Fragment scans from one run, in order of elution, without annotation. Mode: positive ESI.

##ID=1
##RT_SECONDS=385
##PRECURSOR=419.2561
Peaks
127.043 / 69,
131.013 / 69,
139.086 / 85,
145.052 / 75,
163.074 / 68,
174.139 / 100,
187.074 / 60,
190.160 / 58,
191.031 / 66,
199.094 / 63,
221.113 / 63,
224.104 / 69,
237.087 / 62,
256.177 / 80,
273.160 / 58,
279.156 / 72,
290.155 / 58,
293.148 / 77,
295.153 / 62,
299.209 / 72,
308.814 / 60,
329.244 / 77,
330.146 / 71,
331.145 / 58,
333.170 / 68,
338.224 / 63,
353.221 / 78,
361.237 / 92,
364.262 / 80,
366.160 / 63,
373.173 / 75,
375.213 / 63,
379.168 / 60,
399.214 / 62,
405.257 / 85,
417.296 / 71

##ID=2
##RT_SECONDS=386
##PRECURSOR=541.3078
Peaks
45.903 / 3,
107.966 / 4,
109.101 / 4,
141.058 / 4,
145.105 / 3,
165.027 / 3,
169.804 / 4,
176.082 / 4,
186.870 / 4,
192.986 / 3,
214.795 / 4,
228.061 / 4,
230.157 / 3,
247.174 / 4,
249.182 / 4,
251.128 / 4,
273.168 / 4,
275.154 / 3,
275.193 / 5,
285.217 / 3,
289.147 / 100,
290.152 / 18,
291.151 / 4,
292.163 / 4,
293.142 / 5,
295.163 / 32,
296.688 / 4,
307.110 / 3,
307.159 / 8,
313.180 / 6,
379.312 / 4,
406.219 / 4,
407.279 / 3,
495.233 / 3,
507.398 / 4,
539.359 / 9

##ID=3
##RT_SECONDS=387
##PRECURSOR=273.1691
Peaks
119.092 / 42,
127.111 / 46,
128.079 / 41,
136.012 / 44,
145.102 / 53,
155.949 / 42,
156.088 / 44,
171.124 / 57,
174.959 / 55,
182.115 / 40,
185.054 / 39,
187.115 / 40,
187.145 / 40,
193.157 / 39,
194.071 / 52,
196.078 / 41,
197.144 / 53,
201.132 / 45,
201.162 / 100,
203.113 / 39,
211.146 / 84,
219.142 / 44,
225.077 / 55,
229.160 / 41,
229.228 / 44,
233.186 / 42,
235.102 / 47,
235.154 / 66,
254.123 / 41,
254.279 / 48,
255.176 / 40,
257.101 / 46,
264.218 / 40,
271.159 / 39,
271.191 / 69,
271.226 / 58

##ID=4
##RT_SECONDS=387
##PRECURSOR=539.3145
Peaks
107.087 / 5,
133.034 / 5,
133.103 / 5,
134.118 / 4,
162.968 / 6,
173.022 / 5,
199.040 / 5,
200.918 / 4,
229.078 / 4,
233.031 / 4,
233.192 / 4,
235.184 / 6,
245.118 / 4,
259.074 / 5,
265.300 / 5,
273.166 / 5,
278.106 / 5,
289.147 / 100,
290.153 / 19,
291.152 / 4,
293.140 / 9,
307.158 / 48,
308.161 / 16,
317.109 / 5,
321.187 / 5,
325.164 / 5,
326.176 / 6,
360.054 / 5,
369.228 / 4,
416.216 / 5,
421.241 / 4,
441.306 / 5,
482.232 / 4,
507.299 / 5,
536.822 / 4,
537.293 / 6

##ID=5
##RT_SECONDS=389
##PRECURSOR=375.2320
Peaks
110.059 / 66,
133.103 / 63,
149.065 / 61,
162.062 / 55,
189.096 / 85,
197.969 / 70,
204.115 / 81,
211.066 / 58,
220.946 / 60,
221.049 / 57,
234.162 / 72,
246.050 / 58,
249.105 / 67,
249.129 / 57,
253.042 / 55,
272.128 / 100,
290.166 / 64,
294.846 / 78,
295.164 / 84,
296.168 / 57,
301.174 / 58,
304.166 / 58,
304.756 / 60,
307.127 / 57,
317.208 / 57,
318.219 / 60,
324.186 / 57,
327.837 / 64,
331.186 / 57,
342.229 / 67,
353.191 / 60,
360.220 / 61,
361.229 / 61,
363.696 / 63,
367.150 / 58,
373.153 / 64

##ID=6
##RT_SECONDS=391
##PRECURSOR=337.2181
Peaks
95.085 / 4,
127.088 / 4,
133.064 / 4,
151.145 / 3,
155.110 / 3,
157.099 / 4,
171.786 / 3,
177.134 / 4,
179.103 / 3,
179.124 / 6,
183.123 / 5,
184.023 / 4,
191.134 / 3,
195.096 / 3,
206.096 / 3,
206.805 / 4,
207.101 / 100,
208.105 / 30,
209.044 / 3,
209.108 / 4,
210.112 / 3,
219.136 / 3,
236.915 / 4,
237.129 / 3,
245.152 / 6,
259.276 / 3,
263.197 / 3,
289.149 / 5,
291.167 / 4,
291.198 / 4,
293.208 / 3,
318.226 / 3,
319.220 / 7,
335.143 / 3,
335.200 / 4,
335.260 / 4

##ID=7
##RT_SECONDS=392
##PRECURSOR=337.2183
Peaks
105.070 / 7,
123.130 / 9,
129.063 / 7,
133.064 / 8,
133.082 / 8,
149.097 / 11,
149.135 / 7,
151.042 / 7,
160.190 / 6,
165.170 / 7,
166.059 / 7,
177.124 / 7,
179.962 / 6,
202.038 / 7,
207.100 / 100,
208.100 / 7,
215.758 / 7,
227.949 / 7,
234.141 / 7,
257.979 / 7,
258.275 / 17,
260.103 / 10,
261.223 / 14,
275.213 / 7,
279.235 / 7,
281.258 / 7,
289.159 / 8,
290.165 / 7,
291.197 / 7,
295.680 / 7,
307.154 / 9,
309.135 / 8,
311.021 / 10,
316.694 / 7,
319.225 / 13,
335.217 / 7

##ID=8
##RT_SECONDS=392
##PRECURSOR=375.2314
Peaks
105.070 / 100,
145.102 / 78,
158.963 / 84,
159.041 / 64,
178.005 / 64,
201.043 / 89,
210.043 / 93,
211.089 / 62,
214.777 / 91,
228.876 / 93,
229.071 / 87,
229.107 / 87,
235.126 / 69,
279.072 / 78,
289.135 / 73,
327.095 / 64,
331.204 / 84,
332.193 / 65,
333.206 / 69,
339.191 / 65,
353.217 / 76,
359.174 / 78,
360.229 / 87,
373.358 / 78

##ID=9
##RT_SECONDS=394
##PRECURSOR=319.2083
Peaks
127.070 / 15,
137.128 / 16,
162.976 / 35,
175.088 / 15,
175.143 / 15,
183.064 / 17,
185.127 / 19,
189.216 / 20,
192.044 / 22,
192.919 / 24,
205.157 / 21,
211.143 / 15,
213.042 / 21,
229.125 / 19,
232.026 / 21,
235.132 / 19,
237.917 / 15,
238.022 / 23,
243.174 / 16,
251.124 / 17,
252.969 / 15,
256.096 / 17,
259.093 / 16,
261.181 / 18,
268.120 / 20,
271.166 / 23,
275.200 / 17,
278.245 / 16,
280.200 / 16,
282.166 / 20,
292.097 / 18,
295.249 / 18,
303.229 / 28,
314.759 / 21,
316.325 / 16,
317.207 / 100

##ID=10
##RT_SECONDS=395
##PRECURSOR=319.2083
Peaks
109.096 / 18,
135.115 / 16,
149.062 / 17,
162.990 / 21,
163.104 / 17,
177.089 / 18,
185.127 / 19,
201.126 / 24,
201.160 / 18,
209.095 / 26,
213.126 / 29,
235.150 / 17,
244.993 / 19,
260.128 / 18,
262.035 / 18,
273.050 / 16,
274.190 / 18,
275.103 / 17,
284.692 / 23,
291.169 / 17,
296.083 / 26,
301.218 / 17,
316.190 / 35,
317.113 / 20,
317.161 / 26,
317.207 / 100

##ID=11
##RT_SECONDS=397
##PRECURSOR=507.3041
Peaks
155.065 / 56,
227.126 / 58,
227.196 / 73,
231.027 / 60,
238.123 / 58,
244.118 / 56,
245.220 / 69,
252.912 / 65,
257.126 / 79,
261.128 / 60,
267.089 / 56,
288.929 / 68,
289.085 / 58,
299.918 / 63,
301.084 / 82,
310.943 / 77,
316.099 / 56,
334.228 / 89,
348.193 / 65,
386.887 / 65,
391.162 / 98,
398.124 / 66,
407.190 / 58,
417.214 / 60,
419.681 / 89,
420.195 / 84,
422.921 / 61,
430.671 / 73,
432.221 / 81,
434.205 / 85,
439.017 / 65,
444.153 / 100,
449.788 / 81,
463.210 / 60,
488.734 / 95,
504.742 / 63

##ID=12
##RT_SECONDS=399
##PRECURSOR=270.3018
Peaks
96.961 / 70,
103.074 / 67,
121.109 / 84,
124.124 / 61,
135.050 / 79,
138.917 / 93,
145.923 / 63,
149.094 / 97,
158.885 / 88,
158.968 / 100,
179.074 / 77,
189.096 / 77,
190.937 / 82,
196.923 / 93,
225.229 / 70,
229.813 / 61,
240.133 / 91

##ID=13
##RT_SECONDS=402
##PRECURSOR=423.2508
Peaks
117.067 / 7,
133.098 / 6,
144.178 / 8,
165.091 / 12,
167.104 / 6,
187.057 / 6,
230.139 / 7,
233.086 / 10,
233.147 / 7,
237.142 / 7,
238.028 / 8,
246.134 / 7,
261.144 / 6,
279.046 / 6,
279.158 / 78,
279.937 / 7,
280.162 / 100,
281.171 / 78,
282.172 / 16,
288.929 / 16,
306.088 / 8,
312.138 / 6,
317.182 / 7,
331.164 / 7,
332.155 / 10,
348.167 / 8,
348.661 / 7,
349.167 / 6,
371.069 / 7,
381.184 / 7,
387.253 / 6,
387.702 / 6,
389.727 / 8,
407.330 / 6,
411.139 / 8,
421.130 / 7

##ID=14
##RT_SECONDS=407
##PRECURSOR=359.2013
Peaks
108.095 / 15,
127.079 / 15,
129.066 / 11,
132.975 / 18,
158.968 / 16,
161.134 / 14,
162.988 / 11,
163.080 / 12,
167.045 / 13,
170.061 / 18,
191.107 / 26,
199.111 / 16,
205.117 / 11,
206.125 / 13,
231.138 / 30,
232.139 / 13,
235.129 / 13,
249.135 / 14,
253.147 / 14,
255.162 / 15,
266.247 / 13,
272.174 / 100,
273.181 / 13,
277.138 / 12,
282.901 / 15,
285.190 / 12,
288.965 / 14,
304.031 / 15,
304.166 / 13,
304.680 / 14,
313.174 / 52,
321.148 / 12,
337.990 / 13,
341.205 / 13,
343.700 / 11,
357.145 / 11

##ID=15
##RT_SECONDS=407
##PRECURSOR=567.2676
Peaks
100.114 / 40,
117.089 / 34,
144.104 / 38,
147.036 / 37,
194.932 / 35,
204.087 / 53,
222.018 / 35,
305.135 / 42,
332.176 / 35,
367.048 / 35,
368.055 / 32,
375.179 / 32,
405.770 / 35,
407.223 / 35,
420.229 / 49,
421.242 / 69,
423.237 / 37,
428.914 / 42,
435.244 / 42,
465.239 / 36,
466.232 / 32,
479.249 / 100,
480.243 / 38,
481.241 / 56,
484.214 / 33,
486.894 / 34,
487.368 / 35,
493.263 / 42,
494.266 / 73,
500.861 / 41,
507.282 / 41,
512.287 / 39,
530.285 / 33,
564.278 / 41,
565.369 / 97,
565.456 / 37

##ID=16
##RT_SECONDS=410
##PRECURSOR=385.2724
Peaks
97.084 / 83,
105.869 / 64,
123.113 / 71,
149.097 / 68,
164.172 / 85,
169.104 / 91,
175.072 / 86,
176.104 / 63,
183.930 / 78,
189.064 / 71,
217.082 / 100,
226.013 / 86,
271.331 / 66,
273.140 / 68,
295.075 / 78,
301.171 / 73,
306.144 / 63,
307.259 / 83,
310.990 / 63,
319.232 / 61,
326.333 / 90,
327.686 / 78,
358.168 / 64,
363.230 / 78,
383.225 / 69,
383.260 / 80,
383.334 / 41

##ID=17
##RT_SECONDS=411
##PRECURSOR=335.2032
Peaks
118.053 / 3,
133.062 / 6,
135.077 / 18,
150.099 / 3,
163.044 / 3,
166.098 / 4,
167.068 / 4,
199.130 / 3,
206.128 / 100,
207.098 / 11,
207.131 / 14,
209.121 / 3,
219.135 / 5,
223.130 / 5,
231.176 / 3,
233.153 / 3,
234.157 / 5,
235.126 / 3,
238.125 / 8,
246.158 / 9,
247.132 / 10,
247.172 / 3,
248.136 / 5,
248.173 / 8,
249.110 / 3,
249.146 / 23,
249.177 / 3,
250.150 / 4,
275.170 / 4,
276.215 / 3,
286.155 / 3,
289.175 / 8,
304.682 / 3,
305.186 / 6,
317.211 / 4,
333.202 / 10

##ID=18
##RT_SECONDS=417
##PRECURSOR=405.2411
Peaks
131.004 / 27,
131.090 / 30,
135.859 / 34,
161.093 / 24,
166.103 / 33,
175.109 / 25,
217.155 / 25,
223.133 / 76,
231.124 / 25,
233.120 / 34,
269.008 / 37,
289.151 / 30,
300.153 / 26,
310.134 / 31,
313.060 / 24,
319.196 / 25,
321.947 / 41,
324.896 / 36,
329.251 / 26,
336.290 / 30,
337.156 / 26,
345.247 / 31,
346.132 / 26,
349.241 / 34,
357.196 / 29,
358.228 / 27,
363.184 / 32,
371.158 / 26,
372.313 / 35,
387.246 / 100,
388.252 / 32,
389.205 / 26,
389.256 / 34,
397.168 / 28,
399.162 / 27,
402.761 / 32

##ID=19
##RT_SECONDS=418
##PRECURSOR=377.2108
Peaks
107.079 / 57,
120.097 / 50,
126.134 / 62,
133.103 / 61,
135.118 / 48,
150.100 / 68,
162.141 / 62,
193.086 / 60,
194.821 / 55,
197.058 / 46,
205.103 / 51,
207.133 / 51,
213.164 / 55,
237.188 / 65,
242.923 / 49,
249.182 / 100,
255.124 / 57,
265.141 / 54,
279.166 / 51,
301.137 / 51,
304.173 / 48,
315.170 / 54,
319.129 / 61,
321.194 / 50,
332.158 / 76,
334.246 / 60,
335.233 / 48,
336.127 / 51,
336.167 / 61,
339.199 / 51,
347.214 / 60,
357.115 / 48,
365.277 / 52,
368.189 / 50,
374.252 / 49,
375.250 / 92

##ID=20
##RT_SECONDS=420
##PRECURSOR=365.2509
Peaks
105.072 / 10,
123.119 / 8,
137.061 / 20,
145.119 / 10,
147.109 / 9,
151.072 / 13,
152.061 / 9,
159.116 / 12,
161.137 / 15,
165.092 / 17,
176.151 / 8,
178.127 / 8,
184.153 / 10,
197.983 / 8,
207.137 / 13,
228.891 / 9,
235.171 / 9,
285.143 / 8,
286.314 / 11,
287.129 / 8,
287.306 / 15,
288.165 / 16,
291.234 / 15,
301.226 / 9,
319.071 / 9,
319.228 / 100,
320.229 / 18,
337.233 / 32,
337.274 / 62,
338.277 / 19,
347.259 / 20,
351.208 / 8,
362.297 / 9,
363.179 / 8,
363.220 / 16,
363.250 / 22

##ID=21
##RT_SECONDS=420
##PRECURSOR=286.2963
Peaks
121.000 / 45,
135.122 / 48,
182.064 / 46,
183.045 / 65,
188.159 / 65,
229.123 / 48,
236.131 / 59,
241.148 / 60,
269.308 / 51,
281.866 / 63,
284.256 / 43,
284.300 / 47,
284.330 / 100

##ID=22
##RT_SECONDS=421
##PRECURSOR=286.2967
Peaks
95.083 / 22,
119.085 / 22,
123.113 / 20,
125.135 / 17,
129.120 / 18,
134.986 / 23,
135.115 / 18,
145.102 / 17,
164.128 / 17,
170.975 / 21,
173.915 / 16,
185.089 / 18,
195.137 / 19,
197.141 / 31,
205.197 / 20,
207.160 / 28,
226.222 / 17,
242.284 / 19,
262.010 / 17,
268.301 / 18,
277.917 / 21,
284.282 / 33,
284.331 / 100

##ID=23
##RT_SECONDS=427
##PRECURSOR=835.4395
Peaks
129.068 / 17,
159.119 / 16,
199.147 / 17,
201.115 / 17,
301.090 / 28,
315.105 / 41,
328.114 / 17,
343.135 / 23,
371.167 / 19,
373.108 / 20,
397.144 / 21,
415.148 / 17,
455.286 / 17,
491.258 / 31,
495.218 / 28,
512.246 / 16,
519.291 / 23,
525.230 / 23,
553.301 / 17,
563.284 / 23,
577.252 / 28,
635.367 / 19,
661.313 / 18,
663.368 / 25,
675.371 / 48,
677.355 / 32,
678.370 / 17,
689.396 / 18,
701.347 / 33,
702.352 / 28,
747.388 / 23,
776.939 / 17,
794.439 / 17,
799.457 / 25,
800.453 / 23,
833.468 / 100

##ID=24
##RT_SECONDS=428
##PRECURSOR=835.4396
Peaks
127.040 / 9,
149.055 / 9,
226.951 / 14,
247.094 / 10,
301.086 / 15,
306.144 / 10,
319.221 / 10,
405.261 / 18,
415.268 / 9,
425.210 / 14,
455.288 / 19,
456.289 / 12,
465.329 / 11,
505.240 / 11,
541.302 / 11,
596.326 / 10,
597.282 / 15,
637.323 / 13,
662.355 / 13,
675.367 / 36,
676.382 / 14,
677.334 / 15,
677.381 / 13,
683.710 / 10,
701.353 / 18,
702.354 / 11,
711.393 / 10,
729.379 / 14,
730.386 / 13,
747.386 / 18,
770.409 / 9,
789.435 / 10,
814.455 / 10,
816.473 / 13,
817.488 / 11,
833.466 / 100

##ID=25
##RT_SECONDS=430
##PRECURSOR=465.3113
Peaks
123.937 / 45,
130.021 / 45,
177.023 / 47,
187.147 / 46,
206.102 / 41,
219.094 / 40,
232.964 / 52,
237.994 / 41,
239.064 / 44,
248.018 / 40,
263.100 / 59,
267.017 / 49,
275.123 / 81,
276.128 / 40,
289.081 / 48,
291.168 / 73,
293.057 / 44,
293.105 / 40,
306.043 / 45,
349.115 / 48,
352.208 / 43,
359.170 / 44,
368.681 / 59,
369.192 / 45,
382.259 / 47,
386.230 / 47,
397.196 / 51,
400.208 / 54,
401.176 / 43,
407.206 / 43,
409.724 / 45,
449.304 / 48,
456.786 / 48,
458.758 / 72,
463.240 / 93,
463.307 / 100

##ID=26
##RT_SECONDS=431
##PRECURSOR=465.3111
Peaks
46.920 / 45,
137.023 / 58,
140.068 / 54,
148.989 / 46,
155.006 / 61,
158.963 / 48,
160.117 / 45,
163.018 / 60,
195.039 / 42,
211.062 / 54,
213.111 / 46,
220.100 / 45,
233.013 / 44,
249.933 / 53,
259.942 / 53,
269.174 / 51,
281.177 / 52,
285.169 / 49,
291.156 / 44,
293.054 / 47,
308.156 / 54,
313.147 / 48,
341.069 / 43,
351.039 / 61,
355.127 / 47,
386.061 / 45,
402.189 / 47,
407.200 / 43,
408.805 / 43,
427.134 / 44,
431.265 / 53,
433.243 / 55,
458.736 / 48,
462.294 / 56,
463.300 / 100,
463.763 / 43

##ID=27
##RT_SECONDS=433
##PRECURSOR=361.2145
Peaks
110.073 / 34,
132.092 / 46,
134.055 / 38,
141.024 / 44,
149.031 / 35,
149.130 / 43,
153.187 / 38,
158.961 / 68,
175.030 / 33,
181.157 / 38,
185.105 / 36,
188.098 / 34,
207.031 / 36,
210.115 / 50,
218.156 / 31,
226.946 / 44,
227.069 / 45,
227.946 / 34,
228.126 / 34,
232.145 / 35,
233.067 / 38,
271.078 / 34,
273.113 / 33,
280.224 / 37,
280.917 / 46,
281.177 / 34,
285.189 / 36,
286.121 / 33,
286.316 / 36,
290.928 / 37,
292.128 / 33,
304.679 / 33,
313.700 / 41,
320.256 / 33,
359.144 / 100,
359.217 / 36

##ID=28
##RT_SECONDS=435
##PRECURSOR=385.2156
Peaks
100.074 / 5,
124.055 / 5,
131.088 / 5,
177.086 / 13,
178.096 / 8,
189.082 / 5,
194.089 / 5,
217.121 / 8,
218.124 / 15,
220.112 / 6,
221.113 / 5,
227.146 / 6,
232.149 / 6,
243.143 / 5,
257.151 / 52,
258.118 / 5,
258.159 / 10,
259.155 / 9,
261.146 / 5,
269.981 / 5,
297.025 / 5,
297.182 / 11,
298.190 / 100,
298.239 / 5,
299.192 / 19,
300.193 / 5,
310.179 / 6,
313.183 / 7,
315.194 / 18,
316.200 / 6,
329.106 / 5,
339.192 / 22,
343.216 / 5,
346.205 / 5,
367.298 / 5,
383.177 / 7

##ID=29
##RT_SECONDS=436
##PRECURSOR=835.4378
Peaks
104.105 / 49,
181.085 / 47,
185.048 / 58,
242.064 / 55,
244.090 / 51,
354.205 / 52,
357.154 / 57,
373.669 / 52,
385.188 / 77,
425.173 / 51,
437.234 / 51,
455.275 / 53,
485.187 / 50,
485.225 / 69,
486.260 / 57,
496.846 / 48,
501.256 / 59,
513.226 / 61,
537.232 / 61,
580.269 / 49,
581.298 / 85,
592.314 / 52,
597.284 / 100,
598.282 / 55,
621.297 / 84,
623.323 / 84,
625.330 / 52,
635.406 / 56,
661.320 / 50,
691.405 / 49,
712.401 / 53,
729.372 / 55,
748.469 / 50,
750.501 / 53,
799.463 / 65,
833.469 / 83

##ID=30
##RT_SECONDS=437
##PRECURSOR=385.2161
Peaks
105.035 / 6,
123.040 / 8,
157.114 / 5,
177.092 / 12,
178.094 / 9,
181.084 / 12,
215.100 / 8,
217.117 / 19,
218.127 / 15,
221.112 / 7,
225.235 / 7,
231.136 / 8,
232.136 / 5,
244.145 / 8,
253.159 / 5,
257.151 / 54,
258.155 / 20,
274.154 / 11,
297.182 / 14,
298.190 / 91,
299.195 / 19,
300.014 / 5,
307.231 / 5,
309.219 / 6,
313.181 / 8,
315.188 / 24,
316.198 / 9,
327.197 / 10,
330.176 / 6,
339.193 / 100,
340.198 / 21,
341.196 / 10,
343.208 / 6,
349.267 / 5,
367.225 / 24,
368.231 / 14

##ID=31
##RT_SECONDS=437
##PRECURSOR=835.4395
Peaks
107.083 / 42,
157.044 / 42,
177.132 / 44,
178.967 / 42,
184.075 / 63,
229.160 / 44,
232.087 / 40,
243.133 / 61,
257.075 / 43,
353.194 / 44,
357.148 / 57,
373.200 / 42,
442.217 / 42,
455.184 / 50,
469.239 / 44,
479.242 / 48,
493.276 / 46,
507.240 / 50,
509.241 / 62,
567.280 / 42,
592.287 / 50,
595.277 / 51,
597.282 / 53,
611.306 / 40,
621.282 / 80,
622.292 / 56,
622.340 / 40,
623.284 / 63,
649.368 / 47,
650.377 / 40,
677.468 / 51,
731.448 / 45,
744.049 / 50,
765.492 / 53,
801.473 / 100,
833.453 / 50

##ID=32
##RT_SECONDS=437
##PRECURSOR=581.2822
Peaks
149.099 / 37,
151.106 / 38,
158.963 / 41,
159.121 / 41,
173.079 / 35,
220.071 / 31,
233.189 / 31,
292.867 / 29,
301.181 / 40,
306.035 / 28,
307.049 / 29,
315.201 / 29,
327.181 / 33,
352.170 / 48,
370.237 / 29,
373.254 / 31,
383.243 / 30,
385.246 / 36,
415.281 / 33,
421.239 / 98,
422.232 / 55,
436.267 / 43,
443.088 / 32,
448.146 / 34,
455.269 / 34,
459.218 / 35,
467.792 / 34,
476.262 / 32,
479.235 / 47,
479.277 / 38,
494.271 / 74,
495.278 / 36,
506.228 / 40,
552.276 / 33,
553.277 / 100,
554.290 / 56

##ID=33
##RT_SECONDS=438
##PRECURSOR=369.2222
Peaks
105.068 / 15,
128.059 / 17,
159.078 / 19,
209.107 / 17,
213.120 / 17,
214.918 / 21,
218.894 / 16,
229.156 / 23,
239.184 / 23,
258.261 / 20,
260.132 / 16,
260.858 / 19,
265.193 / 31,
266.101 / 18,
268.098 / 17,
298.188 / 22,
301.153 / 18,
303.163 / 19,
304.985 / 17,
306.708 / 23,
309.202 / 15,
329.121 / 23,
331.269 / 19,
337.050 / 16,
339.810 / 17,
342.159 / 14,
342.236 / 16,
366.197 / 17,
367.225 / 100

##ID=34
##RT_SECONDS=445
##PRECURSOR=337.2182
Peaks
110.034 / 5,
117.073 / 3,
123.040 / 4,
129.078 / 3,
135.115 / 4,
147.117 / 3,
148.083 / 4,
149.093 / 10,
150.096 / 5,
151.106 / 3,
159.106 / 3,
165.129 / 3,
173.126 / 3,
175.112 / 4,
187.155 / 3,
189.171 / 3,
193.120 / 6,
194.128 / 9,
195.140 / 4,
195.173 / 3,
197.134 / 5,
199.144 / 4,
209.113 / 6,
223.130 / 6,
233.186 / 7,
234.136 / 3,
235.130 / 100,
236.132 / 10,
237.137 / 4,
247.209 / 4,
275.199 / 14,
291.195 / 5,
293.242 / 3,
303.235 / 9,
319.226 / 9,
321.244 / 6

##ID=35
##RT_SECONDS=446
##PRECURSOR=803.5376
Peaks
180.114 / 2,
184.075 / 4,
189.096 / 3,
229.047 / 2,
235.166 / 2,
236.012 / 2,
246.150 / 2,
255.117 / 2,
263.154 / 2,
267.961 / 2,
274.152 / 4,
275.162 / 9,
276.163 / 4,
283.097 / 2,
303.160 / 2,
315.197 / 3,
343.231 / 4,
359.156 / 2,
359.209 / 2,
360.219 / 3,
361.234 / 27,
362.240 / 8,
363.236 / 3,
367.177 / 2,
431.279 / 2,
450.395 / 2,
461.260 / 2,
465.334 / 100,
466.335 / 42,
466.571 / 2,
467.341 / 6,
468.342 / 2,
470.297 / 2,
525.251 / 2,
800.538 / 2,
801.472 / 2

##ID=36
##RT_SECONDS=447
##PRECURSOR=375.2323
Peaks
143.088 / 86,
161.131 / 100,
173.063 / 65,
185.154 / 63,
201.166 / 91,
210.132 / 70,
222.932 / 70,
247.053 / 65,
252.131 / 61,
263.134 / 61,
286.192 / 79,
315.126 / 89,
336.173 / 79,
336.250 / 70,
343.220 / 65,
366.845 / 68,
373.214 / 65,
373.266 / 75

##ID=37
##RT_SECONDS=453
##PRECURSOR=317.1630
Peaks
93.073 / 55,
97.970 / 48,
105.072 / 43,
107.089 / 47,
110.976 / 46,
111.977 / 40,
121.104 / 60,
134.110 / 49,
135.122 / 41,
147.050 / 41,
159.090 / 61,
162.977 / 41,
168.111 / 60,
173.068 / 55,
173.115 / 67,
181.100 / 40,
203.135 / 49,
213.169 / 53,
218.161 / 55,
219.088 / 41,
223.104 / 52,
227.096 / 42,
233.204 / 47,
249.923 / 51,
258.100 / 43,
260.321 / 49,
267.176 / 43,
279.226 / 100,
281.100 / 44,
287.031 / 42,
293.139 / 41,
299.215 / 44,
315.077 / 44,
315.157 / 64,
315.187 / 45,
315.230 / 53

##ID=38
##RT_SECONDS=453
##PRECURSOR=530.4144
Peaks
122.103 / 9,
123.115 / 8,
137.133 / 6,
142.056 / 9,
144.105 / 7,
170.996 / 9,
176.040 / 8,
177.034 / 8,
187.106 / 8,
189.003 / 7,
209.132 / 8,
217.245 / 7,
235.077 / 6,
236.151 / 100,
237.151 / 21,
238.154 / 18,
263.128 / 8,
313.172 / 7,
317.187 / 6,
323.186 / 6,
325.250 / 6,
332.146 / 7,
356.189 / 8,
366.113 / 7,
370.122 / 6,
371.368 / 6,
392.237 / 8,
409.163 / 6,
413.146 / 6,
416.292 / 7,
453.707 / 7,
459.197 / 7,
468.446 / 7,
511.435 / 6,
512.431 / 9,
514.432 / 7

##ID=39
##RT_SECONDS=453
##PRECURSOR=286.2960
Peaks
116.008 / 93,
126.136 / 85,
189.082 / 72,
220.933 / 63,
238.218 / 80,
261.041 / 72,
268.306 / 76,
284.293 / 100,
284.331 / 70

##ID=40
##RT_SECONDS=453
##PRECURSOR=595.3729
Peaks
49.949 / 3,
95.088 / 4,
131.083 / 3,
145.105 / 3,
149.135 / 3,
211.210 / 3,
229.155 / 3,
235.135 / 3,
245.089 / 3,
257.187 / 3,
275.198 / 5,
277.209 / 3,
278.129 / 3,
301.204 / 4,
315.161 / 3,
316.115 / 4,
316.261 / 3,
316.729 / 3,
317.179 / 100,
318.183 / 19,
321.170 / 3,
323.194 / 4,
324.191 / 3,
333.175 / 3,
335.191 / 24,
335.258 / 4,
336.192 / 5,
337.198 / 3,
355.153 / 6,
358.212 / 4,
395.262 / 3,
457.326 / 4,
459.175 / 4,
463.338 / 3,
488.285 / 3,
515.272 / 3

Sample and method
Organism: Cyanobacteria
MS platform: maXis
Preparation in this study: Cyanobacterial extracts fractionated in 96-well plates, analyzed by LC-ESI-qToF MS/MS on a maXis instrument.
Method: LC-ESI-qToF MS/MS, maXis
Title: Cyanobacteria
